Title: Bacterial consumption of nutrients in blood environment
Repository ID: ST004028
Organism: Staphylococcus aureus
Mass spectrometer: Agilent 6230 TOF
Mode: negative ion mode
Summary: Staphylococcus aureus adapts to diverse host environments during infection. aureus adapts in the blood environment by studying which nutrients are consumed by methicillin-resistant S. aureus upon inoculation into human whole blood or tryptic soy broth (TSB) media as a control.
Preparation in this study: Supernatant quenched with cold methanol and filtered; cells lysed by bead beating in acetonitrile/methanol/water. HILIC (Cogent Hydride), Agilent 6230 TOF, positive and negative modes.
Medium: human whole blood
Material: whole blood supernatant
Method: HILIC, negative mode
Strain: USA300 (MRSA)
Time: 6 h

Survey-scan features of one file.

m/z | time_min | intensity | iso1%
1133.299 | 6.03 | 1.0e4 | -
1065.311 | 6.04 | 1.1e4 | -
929.340 | 6.04 | 1.0e4 | -
111.849 | 6.04 | 8.1e3 | -
997.327 | 6.08 | 1.1e4 | 89
212.966 | 6.08 | 6.9e3 | -
126.989 | 6.08 | 6.4e3 | -
725.376 | 6.09 | 1.1e4 | -
929.844 | 6.13 | 1.2e4 | -
453.925 | 6.14 | 1.3e4 | -
1065.905 | 6.16 | 1.7e4 | -
120.037 | 6.16 | 8.1e3 | -
198.013 | 6.16 | 6.7e3 | -
657.888 | 6.19 | 1.9e4 | -
181.976 | 6.19 | 1.3e4 | -
1038.004 | 6.21 | 6.0e3 | -
385.937 | 6.24 | 1.5e4 | -
138.018 | 6.24 | 1.2e4 | -
564.330 | 6.24 | 6.2e3 | -
339.231 | 6.26 | 2.0e4 | 30
948.253 | 6.26 | 9.9e3 | 51
541.333 | 6.26 | 6.9e3 | -
182.987 | 6.26 | 6.7e3 | -
745.294 | 6.26 | 6.1e3 | -
676.304 | 6.28 | 1.5e4 | 38
1152.210 | 6.28 | 1.0e4 | 45
1084.222 | 6.28 | 9.4e3 | 44
608.317 | 6.29 | 1.8e4 | 37
880.266 | 6.29 | 1.1e4 | 43
250.964 | 6.29 | 7.8e3 | -
847.847 | 6.29 | 7.5e3 | -
759.869 | 6.29 | 6.2e3 | -
540.329 | 6.31 | 2.3e4 | -
218.951 | 6.31 | 2.0e4 | -
744.292 | 6.31 | 1.6e4 | -
812.279 | 6.31 | 1.2e4 | 44
1016.238 | 6.31 | 1.0e4 | 34
182.984 | 6.33 | 6.3e3 | -
136.985 | 6.34 | 9.1e3 | -
713.471 | 6.36 | 2.1e4 | 49
895.345 | 6.36 | 1.1e4 | -
1187.783 | 6.36 | 7.5e3 | -
1153.790 | 6.36 | 7.5e3 | 45
126.987 | 6.36 | 7.3e3 | -
740.492 | 6.36 | 6.3e3 | 53
677.878 | 6.38 | 7.5e3 | -
791.488 | 6.39 | 3.5e4 | 49
133.922 | 6.39 | 7.0e3 | -
1119.786 | 6.41 | 8.1e3 | -
745.866 | 6.41 | 8.0e3 | -
826.852 | 6.43 | 3.2e4 | 18
793.364 | 6.43 | 1.1e4 | -
510.880 | 6.43 | 1.0e4 | -
1025.802 | 6.43 | 1.0e4 | -
1065.809 | 6.43 | 9.9e3 | -
915.834 | 6.43 | 8.3e3 | -
1085.803 | 6.43 | 7.9e3 | -
881.840 | 6.43 | 7.9e3 | -
1099.810 | 6.43 | 7.1e3 | -
1120.775 | 6.43 | 6.3e3 | -
218.941 | 6.44 | 1.3e4 | -
813.853 | 6.44 | 9.2e3 | -
991.808 | 6.44 | 8.7e3 | 53
1065.920 | 6.46 | 2.2e4 | -
1051.808 | 6.46 | 8.0e3 | -
949.827 | 6.46 | 7.2e3 | -
726.878 | 6.46 | 6.9e3 | -
997.322 | 6.48 | 9.9e3 | -
1195.772 | 6.48 | 8.4e3 | 60
1017.816 | 6.48 | 7.9e3 | -
983.821 | 6.48 | 7.9e3 | -
522.913 | 6.48 | 7.7e3 | -
1031.821 | 6.48 | 6.6e3 | -
787.846 | 6.49 | 9.1e3 | -
1093.791 | 6.49 | 8.5e3 | -
685.864 | 6.49 | 8.0e3 | -
1175.786 | 6.49 | 6.5e3 | 54
855.833 | 6.51 | 8.4e3 | -
711.872 | 6.51 | 7.5e3 | -
651.872 | 6.51 | 7.2e3 | -
957.814 | 6.53 | 9.7e3 | -
317.950 | 6.53 | 9.3e3 | -
1066.920 | 6.53 | 8.0e3 | -
747.490 | 6.53 | 6.6e3 | -
753.851 | 6.56 | 8.2e3 | -
779.860 | 6.56 | 7.5e3 | -
821.839 | 6.59 | 9.3e3 | -
923.820 | 6.59 | 8.8e3 | -
1161.785 | 6.59 | 8.6e3 | 66
1059.796 | 6.59 | 8.6e3 | -
1127.783 | 6.59 | 8.5e3 | -
719.858 | 6.59 | 8.4e3 | -
1119.774 | 6.59 | 7.2e3 | -
617.877 | 6.59 | 6.8e3 | -
1005.315 | 6.61 | 6.5e3 | -
1038.803 | 6.64 | 1.6e4 | -
1174.779 | 6.64 | 1.4e4 | -
630.882 | 6.66 | 1.8e4 | -
889.827 | 6.66 | 8.3e3 | -
801.356 | 6.66 | 6.0e3 | 77
1107.297 | 6.66 | 5.9e3 | 97
902.830 | 6.68 | 1.7e4 | -
1106.792 | 6.69 | 1.3e4 | 44
936.818 | 6.69 | 1.3e4 | -
218.938 | 6.69 | 1.2e4 | -
1140.781 | 6.69 | 1.2e4 | 46
1072.795 | 6.69 | 1.1e4 | 43
834.843 | 6.71 | 2.0e4 | 27
766.856 | 6.71 | 2.0e4 | -
970.818 | 6.71 | 1.5e4 | -
1004.806 | 6.71 | 1.1e4 | 41
868.832 | 6.74 | 1.4e4 | -
514.892 | 6.74 | 6.0e3 | -
944.807 | 6.76 | 2.2e4 | 32
698.869 | 6.76 | 2.1e4 | 22
1080.783 | 6.76 | 1.6e4 | 40
1114.773 | 6.76 | 8.6e3 | -
596.879 | 6.76 | 7.9e3 | -
1169.764 | 6.76 | 6.9e3 | -
1101.782 | 6.76 | 6.1e3 | 58
1046.784 | 6.78 | 9.4e3 | -
999.797 | 6.79 | 7.2e3 | -
1012.795 | 6.81 | 2.0e4 | -
800.843 | 6.81 | 1.4e4 | -
664.869 | 6.81 | 1.4e4 | -
978.798 | 6.81 | 9.5e3 | 46
876.820 | 6.83 | 2.8e4 | -
732.856 | 6.83 | 1.6e4 | -
1148.769 | 6.83 | 1.4e4 | -
910.809 | 6.83 | 1.1e4 | -
1156.752 | 6.83 | 7.2e3 | -
733.366 | 6.83 | 6.2e3 | -
1190.752 | 6.84 | 8.7e3 | 55
1182.763 | 6.84 | 8.7e3 | -
1054.777 | 6.86 | 9.2e3 | -
774.833 | 6.88 | 1.4e4 | -
1122.765 | 6.88 | 8.6e3 | 62
715.470 | 6.88 | 8.0e3 | 43
1013.806 | 6.89 | 6.4e3 | -
918.803 | 6.93 | 1.1e4 | -
740.491 | 6.93 | 6.5e3 | -
713.472 | 6.94 | 1.8e4 | 45
1021.634 | 6.94 | 1.1e4 | -
538.884 | 6.94 | 7.4e3 | -
218.942 | 6.96 | 1.2e4 | -
120.038 | 6.96 | 8.5e3 | -
198.015 | 6.98 | 6.2e3 | -
842.822 | 6.99 | 1.2e4 | -
952.793 | 6.99 | 9.2e3 | 51
605.876 | 7.01 | 9.6e3 | -
301.066 | 7.01 | 8.4e3 | -
1038.009 | 7.01 | 7.8e3 | -
673.864 | 7.03 | 1.0e4 | -
758.843 | 7.03 | 7.7e3 | -
706.842 | 7.04 | 1.3e4 | -
126.986 | 7.06 | 7.0e3 | -
1088.767 | 7.08 | 7.7e3 | -
218.941 | 7.09 | 1.3e4 | -
986.790 | 7.09 | 1.1e4 | -
690.857 | 7.09 | 6.8e3 | -
961.785 | 7.11 | 6.0e3 | -
1164.742 | 7.13 | 1.0e4 | 54
638.855 | 7.13 | 1.0e4 | -
606.871 | 7.13 | 7.5e3 | -
714.842 | 7.14 | 1.5e4 | -
1096.755 | 7.14 | 1.2e4 | -
1002.764 | 7.16 | 8.7e3 | -
1130.740 | 7.16 | 7.4e3 | -
401.914 | 7.16 | 6.3e3 | -
782.829 | 7.18 | 1.5e4 | -
816.816 | 7.18 | 1.1e4 | -
1020.779 | 7.18 | 7.9e3 | -
674.860 | 7.18 | 7.4e3 | -
826.810 | 7.18 | 6.4e3 | -
884.802 | 7.19 | 1.0e4 | -
622.861 | 7.19 | 6.2e3 | -
250.963 | 7.19 | 6.1e3 | -
850.816 | 7.21 | 1.3e4 | -
1172.724 | 7.23 | 6.4e3 | -
111.863 | 7.24 | 6.4e3 | -
1023.764 | 7.24 | 6.0e3 | -
280.906 | 7.26 | 6.8e3 | -
1028.768 | 7.28 | 1.4e4 | -
1021.634 | 7.28 | 1.0e4 | -
824.806 | 7.33 | 2.8e4 | -
960.781 | 7.33 | 1.7e4 | -
1044.741 | 7.33 | 1.3e4 | -
646.855 | 7.33 | 1.3e4 | 34
748.827 | 7.33 | 1.1e4 | -
994.771 | 7.33 | 8.4e3 | -
1138.736 | 7.33 | 8.1e3 | -
1070.749 | 7.33 | 7.7e3 | -
1062.753 | 7.33 | 7.7e3 | -
130.959 | 7.33 | 5.9e3 | -
362.942 | 7.36 | 6.0e3 | -
680.840 | 7.38 | 1.0e4 | 40
968.762 | 7.38 | 8.1e3 | -
1104.736 | 7.38 | 7.8e3 | -
892.793 | 7.39 | 2.2e4 | 29
1021.651 | 7.39 | 9.4e3 | -
111.862 | 7.41 | 6.9e3 | -
790.805 | 7.43 | 1.1e4 | -
934.776 | 7.43 | 8.9e3 | -
825.811 | 7.44 | 7.9e3 | -
842.805 | 7.44 | 7.5e3 | -
705.815 | 7.44 | 6.7e3 | -
1112.729 | 7.46 | 9.7e3 | 56
1180.719 | 7.48 | 9.1e3 | -
926.780 | 7.48 | 7.9e3 | -
866.789 | 7.49 | 1.0e4 | -
858.792 | 7.49 | 9.7e3 | -
994.757 | 7.49 | 7.6e3 | -
689.836 | 7.54 | 9.1e3 | -
758.820 | 7.54 | 8.0e3 | -
1146.717 | 7.54 | 7.9e3 | 65
1022.723 | 7.54 | 7.2e3 | -
469.903 | 7.54 | 6.8e3 | -
212.918 | 7.54 | 6.5e3 | -
1086.723 | 7.56 | 6.8e3 | -
334.921 | 7.56 | 6.5e3 | -
908.767 | 7.61 | 1.9e4 | 36
696.812 | 7.61 | 7.9e3 | -
1078.730 | 7.61 | 6.8e3 | -
977.758 | 7.63 | 6.0e3 | 92
798.802 | 7.64 | 1.3e4 | 47
1045.745 | 7.64 | 6.3e3 | -
198.944 | 7.64 | 6.1e3 | -
1121.717 | 7.64 | 5.9e3 | -
756.819 | 7.66 | 3.5e4 | 23
840.780 | 7.66 | 2.5e4 | -
1154.711 | 7.66 | 6.4e3 | -
722.817 | 7.69 | 1.1e4 | -
266.932 | 7.74 | 7.1e3 | -
900.775 | 7.76 | 8.2e3 | -
1037.999 | 7.76 | 7.9e3 | -
402.908 | 7.76 | 7.4e3 | -
690.832 | 7.78 | 9.1e3 | -
942.757 | 7.78 | 7.6e3 | -
1022.060 | 7.79 | 6.5e3 | -
1120.715 | 7.83 | 8.4e3 | -
1010.736 | 7.84 | 8.1e3 | -
212.919 | 7.86 | 5.9e3 | -
774.800 | 7.88 | 9.6e3 | -
220.933 | 7.91 | 6.1e3 | -
976.755 | 7.93 | 1.5e4 | -
832.786 | 7.94 | 9.2e3 | -
470.896 | 7.94 | 7.0e3 | -
1196.691 | 7.96 | 7.8e3 | 67
334.924 | 7.96 | 7.4e3 | -
333.929 | 7.96 | 6.3e3 | -
926.766 | 8.03 | 7.7e3 | -
90.127 | 8.03 | 6.2e3 | -
1170.687 | 8.04 | 6.2e3 | -
730.815 | 8.06 | 1.2e4 | -
1128.704 | 8.06 | 8.7e3 | -
842.787 | 8.06 | 8.4e3 | -
858.766 | 8.06 | 7.9e3 | -
1035.701 | 8.08 | 7.0e3 | -
1021.635 | 8.09 | 9.3e3 | -
984.739 | 8.09 | 6.7e3 | -
841.784 | 8.11 | 7.4e3 | -
790.789 | 8.14 | 9.2e3 | 43
814.776 | 8.16 | 1.0e4 | -
622.845 | 8.16 | 9.2e3 | -
940.693 | 8.16 | 8.7e3 | -
874.764 | 8.18 | 7.4e3 | -
736.759 | 8.18 | 6.4e3 | -
1052.727 | 8.19 | 6.1e3 | -
706.810 | 8.21 | 9.7e3 | -
554.857 | 8.21 | 8.8e3 | -
1022.704 | 8.21 | 8.1e3 | -
772.793 | 8.23 | 3.2e4 | 23
1060.717 | 8.23 | 9.7e3 | -
705.810 | 8.23 | 8.0e3 | -
1018.738 | 8.23 | 7.8e3 | -
950.751 | 8.23 | 7.3e3 | 61
942.749 | 8.23 | 7.2e3 | 59
1102.703 | 8.23 | 6.6e3 | -
993.733 | 8.23 | 6.4e3 | -
662.828 | 8.28 | 1.1e4 | -
764.798 | 8.28 | 8.2e3 | -
806.776 | 8.28 | 7.9e3 | -
220.934 | 8.28 | 6.3e3 | -
553.864 | 8.28 | 6.2e3 | -
916.749 | 8.29 | 6.5e3 | -
992.730 | 8.31 | 1.2e4 | -
594.843 | 8.31 | 8.2e3 | -
621.850 | 8.31 | 7.3e3 | -
362.940 | 8.31 | 6.5e3 | -
90.127 | 8.33 | 6.8e3 | -
746.790 | 8.34 | 1.0e4 | -
830.753 | 8.34 | 8.2e3 | -
104.953 | 8.34 | 7.2e3 | -
1144.683 | 8.34 | 6.5e3 | -
882.764 | 8.36 | 8.6e3 | -
848.758 | 8.36 | 6.5e3 | 70
1021.625 | 8.38 | 1.0e4 | -
738.793 | 8.38 | 9.2e3 | 53
790.781 | 8.38 | 8.1e3 | -
678.803 | 8.39 | 1.1e4 | -
898.740 | 8.39 | 7.1e3 | -
942.735 | 8.39 | 6.6e3 | -
1024.694 | 8.39 | 6.4e3 | -
1076.695 | 8.41 | 7.5e3 | -
1026.697 | 8.41 | 6.0e3 | 65
924.742 | 8.43 | 1.4e4 | -
670.806 | 8.43 | 6.6e3 | -
745.482 | 8.44 | 3.4e4 | -
704.805 | 8.44 | 3.1e4 | -
654.817 | 8.44 | 6.6e3 | 44
145.975 | 8.44 | 6.1e3 | -
856.755 | 8.46 | 1.9e4 | 34
747.490 | 8.46 | 7.3e3 | -
1119.710 | 8.46 | 7.2e3 | -
638.819 | 8.51 | 9.4e3 | -
610.817 | 8.51 | 8.3e3 | -
890.740 | 8.51 | 6.6e3 | -
958.724 | 8.51 | 6.2e3 | -
334.923 | 8.51 | 6.2e3 | -
746.485 | 8.53 | 2.0e4 | -
486.869 | 8.56 | 7.9e3 | -
254.904 | 8.56 | 5.9e3 | -
266.933 | 8.59 | 8.0e3 | -
174.086 | 8.59 | 7.0e3 | -
136.986 | 8.61 | 1.2e4 | -
90.119 | 8.61 | 7.1e3 | -
145.972 | 8.61 | 7.1e3 | -
240.086 | 8.61 | 6.9e3 | -
300.016 | 8.61 | 6.7e3 | -
181.976 | 8.63 | 1.1e4 | -
212.955 | 8.63 | 7.4e3 | -
232.025 | 8.63 | 7.2e3 | -
105.960 | 8.63 | 6.8e3 | -
164.039 | 8.63 | 6.4e3 | -
164.036 | 8.66 | 7.6e3 | -
198.011 | 8.66 | 7.2e3 | -
279.069 | 8.66 | 6.5e3 | -
939.637 | 8.68 | 2.6e4 | -
220.937 | 8.68 | 8.2e3 | -
738.777 | 8.68 | 7.0e3 | -
694.778 | 8.69 | 8.3e3 | -
942.705 | 8.69 | 7.5e3 | -
780.771 | 8.69 | 7.3e3 | -
178.840 | 8.71 | 7.5e3 | -
940.673 | 8.73 | 1.5e4 | -
941.658 | 8.73 | 1.1e4 | -
212.959 | 8.73 | 8.5e3 | -
721.785 | 8.73 | 6.6e3 | -
654.808 | 8.74 | 6.4e3 | -
474.843 | 8.76 | 7.2e3 | -
762.765 | 8.78 | 8.6e3 | -
637.825 | 8.78 | 6.8e3 | -
322.892 | 8.78 | 6.0e3 | -
788.767 | 8.79 | 2.2e4 | 35
1008.705 | 8.79 | 9.4e3 | 45
145.969 | 8.79 | 7.9e3 | -
542.829 | 8.79 | 7.2e3 | -
846.723 | 8.79 | 7.0e3 | -
780.758 | 8.79 | 6.0e3 | -
418.881 | 8.81 | 8.6e3 | -
570.831 | 8.81 | 8.2e3 | -
626.792 | 8.81 | 8.1e3 | -
874.737 | 8.81 | 7.9e3 | -
890.726 | 8.81 | 6.9e3 | -
210.967 | 8.81 | 6.7e3 | -
822.751 | 8.81 | 6.7e3 | 63
197.959 | 8.83 | 1.2e4 | -
636.818 | 8.84 | 3.0e4 | -
568.830 | 8.84 | 2.9e4 | -
720.779 | 8.84 | 2.3e4 | -
654.792 | 8.84 | 1.0e4 | -
958.688 | 8.84 | 6.3e3 | -
265.941 | 8.84 | 6.2e3 | -
696.792 | 8.84 | 6.0e3 | -
1024.677 | 8.86 | 9.0e3 | 50
778.739 | 8.86 | 8.3e3 | -
406.856 | 8.86 | 6.0e3 | -
254.905 | 8.88 | 6.3e3 | -
796.730 | 8.88 | 6.1e3 | -
872.729 | 8.89 | 1.5e4 | 36
301.060 | 8.89 | 1.4e4 | -
956.688 | 8.89 | 1.1e4 | -
722.786 | 8.89 | 9.6e3 | -
728.750 | 8.89 | 6.2e3 | -
1092.666 | 8.89 | 6.1e3 | -
652.791 | 8.91 | 2.7e4 | 21
500.843 | 8.93 | 3.0e4 | -
804.740 | 8.93 | 1.9e4 | 30
888.698 | 8.93 | 1.4e4 | 36
972.661 | 8.93 | 1.0e4 | -
266.935 | 8.93 | 7.5e3 | -
586.804 | 8.94 | 1.0e4 | -
974.661 | 8.94 | 7.1e3 | -
1038.012 | 8.94 | 7.0e3 | -
805.734 | 8.94 | 6.2e3 | -
584.804 | 8.96 | 2.8e4 | -
736.753 | 8.96 | 2.4e4 | 27
820.714 | 8.96 | 2.0e4 | -
502.843 | 8.96 | 9.1e3 | -
1056.620 | 8.96 | 8.0e3 | 55
